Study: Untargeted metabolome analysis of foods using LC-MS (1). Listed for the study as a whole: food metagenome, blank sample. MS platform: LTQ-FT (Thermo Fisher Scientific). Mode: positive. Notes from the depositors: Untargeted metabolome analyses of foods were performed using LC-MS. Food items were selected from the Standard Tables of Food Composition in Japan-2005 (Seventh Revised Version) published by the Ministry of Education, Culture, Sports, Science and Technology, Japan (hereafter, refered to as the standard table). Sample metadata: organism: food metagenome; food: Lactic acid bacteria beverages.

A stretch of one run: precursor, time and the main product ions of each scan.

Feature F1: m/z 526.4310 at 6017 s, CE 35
221.029 21
309.136 22
327.204 86
433.191 24
459.477 32
465.284 24
477.299 58
495.184 44
508.755 254
509.415 999

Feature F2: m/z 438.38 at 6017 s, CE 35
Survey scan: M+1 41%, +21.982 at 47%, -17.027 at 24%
271.337 30
275.267 26
278.856 22
311.334 31
389.035 104
392.094 177
403.250 37
407.351 410
420.352 303
421.275 999

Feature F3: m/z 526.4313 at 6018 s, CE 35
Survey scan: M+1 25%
270.986 33
315.029 22
327.306 76
459.384 23
477.299 60
495.505 25
507.375 21
508.685 130
509.328 999

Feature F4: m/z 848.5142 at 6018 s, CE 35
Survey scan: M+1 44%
283.309 48
313.114 191
318.708 98
373.314 76
504.994 45
520.406 75
540.588 39
565.474 62
593.144 102
610.910 100
639.153 144
640.261 143
647.278 46
652.824 180
699.359 225
710.539 127
713.904 43
725.544 60
727.159 293
738.881 141
741.727 108
743.297 48
749.505 155
756.716 72
783.844 259
786.564 247
799.526 54
831.264 999

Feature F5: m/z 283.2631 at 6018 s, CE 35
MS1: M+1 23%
80.882 74
96.988 57
109.095 21
114.981 69
138.866 29
155.178 41
163.192 176
166.948 43
168.868 57
171.015 36
196.961 25
213.187 60
223.858 43
225.278 30
227.249 128
229.232 32
238.023 66
241.208 36
247.261 482
251.754 27
253.228 47
265.174 999

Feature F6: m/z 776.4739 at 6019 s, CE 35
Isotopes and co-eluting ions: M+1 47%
288.123 40
329.081 48
373.089 27
433.379 85
447.268 25
479.027 39
505.290 41
523.277 138
547.597 44
548.295 34
551.200 114
567.078 24
600.558 32
613.716 41
637.153 22
653.154 47
655.217 777
697.113 92
702.184 25
709.117 23
724.849 36
745.739 43
758.484 219
759.404 999
761.077 30

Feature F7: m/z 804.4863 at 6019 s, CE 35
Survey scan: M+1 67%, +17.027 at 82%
265.061 29
271.882 62
295.122 26
311.270 38
329.145 45
354.943 30
373.448 119
393.327 20
417.112 117
460.380 40
463.175 20
504.572 23
593.411 22
637.449 77
655.367 132
683.431 81
699.311 45
700.245 91
743.343 21
745.999 31
755.469 34
768.370 23
769.508 29
784.916 21
785.709 48
787.368 999

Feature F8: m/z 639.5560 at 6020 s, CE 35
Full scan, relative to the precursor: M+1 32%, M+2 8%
204.956 114
243.275 56
313.218 74
330.905 64
341.685 96
343.368 133
369.153 70
371.396 413
387.414 78
389.246 739
395.189 50
404.839 100
406.338 117
407.006 347
409.410 139
411.239 94
477.117 156
491.340 58
520.535 56
539.283 90
552.319 50
575.549 67
595.612 85
596.799 193
603.602 62
611.258 344
619.238 102
621.486 999

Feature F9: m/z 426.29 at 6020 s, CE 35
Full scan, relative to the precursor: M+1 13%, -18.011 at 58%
162.818 22
199.195 71
234.095 72
240.874 21
245.256 44
263.315 63
283.856 43
288.221 61
292.221 27
294.112 25
309.163 73
311.327 72
314.346 82
325.133 51
327.682 50
349.364 28
356.418 34
367.759 30
376.082 36
381.365 106
392.399 53
394.719 49
395.384 65
398.319 205
405.843 73
408.286 999
409.250 300
411.170 74

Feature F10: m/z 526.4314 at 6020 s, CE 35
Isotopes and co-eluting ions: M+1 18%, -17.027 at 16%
309.144 23
315.148 26
327.361 25
404.410 24
432.787 22
433.389 34
438.710 24
477.103 50
480.588 20
498.134 24
507.905 26
509.284 999

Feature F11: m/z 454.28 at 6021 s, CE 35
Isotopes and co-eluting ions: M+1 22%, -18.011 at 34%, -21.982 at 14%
161.008 52
165.038 111
171.201 70
183.023 71
187.210 82
245.129 83
251.236 74
259.199 72
277.250 79
285.244 54
309.662 111
353.314 203
355.337 71
364.246 52
369.195 64
391.386 99
393.267 66
395.238 58
397.361 88
405.126 294
407.265 82
409.149 103
419.163 186
422.326 424
423.352 368
435.342 317
436.221 999
437.239 227

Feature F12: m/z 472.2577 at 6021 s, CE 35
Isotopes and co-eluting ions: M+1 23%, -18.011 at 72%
134.978 67
149.026 84
167.051 112
170.971 105
219.107 241
235.125 105
237.274 180
267.077 102
286.318 81
311.192 151
315.132 131
327.329 222
386.962 118
405.340 361
413.993 77
418.364 147
421.373 72
423.198 418
424.159 124
427.447 76
430.747 258
434.160 135
436.470 106
440.232 125
441.237 487
453.391 679
454.283 999
455.275 280

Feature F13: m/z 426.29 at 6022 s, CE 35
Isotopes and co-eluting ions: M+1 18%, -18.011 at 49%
181.176 84
206.203 145
223.276 43
257.208 80
267.968 61
281.069 43
286.254 40
302.013 51
325.139 87
334.113 73
339.275 242
352.113 84
358.721 69
365.393 47
366.322 60
368.231 70
377.040 104
379.955 42
381.206 58
384.824 130
389.363 40
392.025 46
395.310 278
397.354 42
398.340 208
407.489 190
408.309 999
409.294 203

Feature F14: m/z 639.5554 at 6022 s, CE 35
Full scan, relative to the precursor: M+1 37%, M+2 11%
271.067 88
304.950 88
369.218 182
371.297 131
373.128 45
388.802 345
389.426 532
400.320 146
406.707 314
407.349 195
429.761 336
547.606 58
553.436 113
571.596 163
572.947 37
590.353 149
594.374 208
611.494 193
621.476 999
622.241 176

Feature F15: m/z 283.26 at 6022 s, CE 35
94.934 54
96.892 39
100.916 42
109.028 145
114.919 45
121.003 97
135.065 166
136.969 47
149.076 81
165.119 44
171.051 39
176.986 41
181.122 21
183.100 58
184.985 58
205.173 51
207.210 62
224.962 85
227.192 78
237.204 70
239.264 62
242.952 23
247.225 479
252.168 28
265.135 999
268.267 28

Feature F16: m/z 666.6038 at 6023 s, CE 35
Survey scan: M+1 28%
360.422 245
369.261 371
382.257 999
511.037 280
524.735 378
547.071 76
569.575 500
578.065 111
598.786 188
609.187 60
617.323 711
635.559 198
648.537 764
649.616 329

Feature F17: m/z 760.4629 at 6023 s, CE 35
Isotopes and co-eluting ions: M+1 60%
275.101 23
321.090 30
444.812 21
463.299 34
480.481 32
507.117 59
523.637 22
551.197 45
608.793 26
611.307 95
639.146 200
640.492 28
643.761 22
649.288 26
655.232 40
656.418 34
670.504 46
742.107 93
743.284 999

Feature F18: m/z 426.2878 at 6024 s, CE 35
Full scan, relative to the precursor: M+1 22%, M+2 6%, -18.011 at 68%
153.080 192
172.995 182
185.176 160
203.241 94
213.030 82
218.981 70
241.292 143
253.078 85
281.134 472
309.166 123
318.167 147
322.785 139
338.010 83
339.124 112
341.339 88
342.358 163
355.262 83
357.213 120
370.347 183
380.760 319
382.336 84
385.103 117
385.750 128
395.274 307
398.286 195
407.379 384
408.181 999
409.163 296

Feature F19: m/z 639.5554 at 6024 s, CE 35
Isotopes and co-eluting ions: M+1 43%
189.080 37
204.989 50
245.269 39
257.091 32
283.225 29
345.376 56
358.826 53
366.945 39
369.441 97
371.269 207
373.458 41
389.203 734
407.208 107
426.128 39
458.457 64
545.085 45
550.258 27
551.458 31
563.460 88
567.283 39
579.608 34
585.426 43
586.142 34
607.761 46
608.428 36
611.577 382
621.008 162
621.656 999

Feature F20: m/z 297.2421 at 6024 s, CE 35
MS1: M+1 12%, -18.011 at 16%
124.963 29
183.179 20
197.153 68
211.078 75
239.193 165
243.072 57
253.280 29
261.073 42
279.230 999

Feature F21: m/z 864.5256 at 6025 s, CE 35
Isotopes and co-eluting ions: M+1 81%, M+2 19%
267.030 40
289.070 56
339.223 38
373.244 51
400.987 30
419.327 30
477.353 122
567.429 31
593.300 63
611.083 35
612.336 56
662.047 114
715.459 30
743.229 457
759.091 30
792.764 30
827.951 63
847.266 999

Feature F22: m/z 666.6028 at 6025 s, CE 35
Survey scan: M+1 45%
278.932 63
312.910 139
316.346 95
340.418 72
351.135 584
383.133 56
405.143 92
449.233 90
508.299 67
521.573 31
566.388 133
599.103 88
602.666 208
617.226 202
617.994 110
630.424 494
631.254 134
648.553 999
649.430 135

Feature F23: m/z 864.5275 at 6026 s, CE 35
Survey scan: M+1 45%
329.188 40
355.151 34
357.156 29
417.259 37
459.122 23
477.393 23
520.219 21
520.962 23
548.916 38
567.262 27
611.005 29
634.730 27
639.358 50
645.542 21
655.351 98
681.166 25
699.560 25
743.348 544
772.488 26
846.132 119
847.362 999

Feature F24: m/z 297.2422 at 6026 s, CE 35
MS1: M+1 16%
124.976 25
183.148 29
196.995 101
211.068 85
221.252 42
239.131 178
243.150 56
253.249 63
255.045 42
261.216 29
279.150 999

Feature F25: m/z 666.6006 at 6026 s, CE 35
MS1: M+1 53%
224.849 231
307.142 178
399.202 609
414.352 523
435.009 81
437.181 288
464.206 118
584.750 95
585.619 73
599.526 331
603.327 228
613.046 278
617.227 130
620.436 346
624.826 702
626.688 172
631.158 103
648.524 999
649.287 297

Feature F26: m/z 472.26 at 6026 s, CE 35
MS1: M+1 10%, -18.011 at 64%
145.095 69
147.039 104
165.137 109
167.062 204
169.183 85
185.015 69
209.059 104
263.164 152
269.015 72
283.170 122
326.776 87
330.683 75
334.147 95
341.213 104
359.304 65
369.330 82
377.218 101
387.272 98
395.395 93
405.126 165
417.834 98
422.178 68
423.008 221
429.837 148
434.135 147
440.839 163
454.206 999
455.111 292

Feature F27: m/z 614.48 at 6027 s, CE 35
221.066 31
265.143 69
271.185 42
282.823 61
311.201 69
315.214 56
340.843 34
415.295 261
467.315 33
475.145 49
479.093 39
489.337 38
507.151 29
509.348 60
515.279 31
535.713 32
553.486 96
565.382 55
567.928 72
570.412 28
578.392 42
582.387 65
583.000 51
586.303 64
595.469 52
596.114 54
596.767 317
597.500 999

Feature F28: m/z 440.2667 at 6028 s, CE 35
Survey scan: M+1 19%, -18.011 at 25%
149.128 94
151.154 57
183.228 58
197.053 84
218.904 73
237.067 40
245.271 57
255.302 64
259.214 75
260.876 67
272.274 37
289.322 40
293.821 49
311.152 101
336.877 43
341.254 57
353.171 183
365.962 40
387.232 115
390.455 47
391.305 153
399.436 77
403.667 130
405.331 72
409.360 81
422.287 999
423.195 111
430.453 39

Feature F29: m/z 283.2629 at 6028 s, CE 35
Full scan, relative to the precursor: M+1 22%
94.970 111
101.035 57
107.004 42
109.110 84
114.990 58
121.074 68
125.034 26
135.072 77
137.035 52
139.082 40
149.011 101
151.035 32
153.130 37
155.055 28
163.124 94
169.066 54
171.121 47
177.155 106
183.150 32
211.963 29
213.160 26
225.050 65
227.212 42
229.212 41
237.080 76
247.267 470
265.149 999
266.086 42

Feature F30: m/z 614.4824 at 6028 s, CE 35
221.053 33
283.197 28
293.259 40
309.278 26
315.318 34
357.158 27
370.979 82
385.432 23
415.277 127
443.356 23
465.199 30
479.124 53
509.234 23
553.221 55
561.361 37
566.365 26
567.476 24
578.608 51
582.881 32
596.097 42
597.361 999
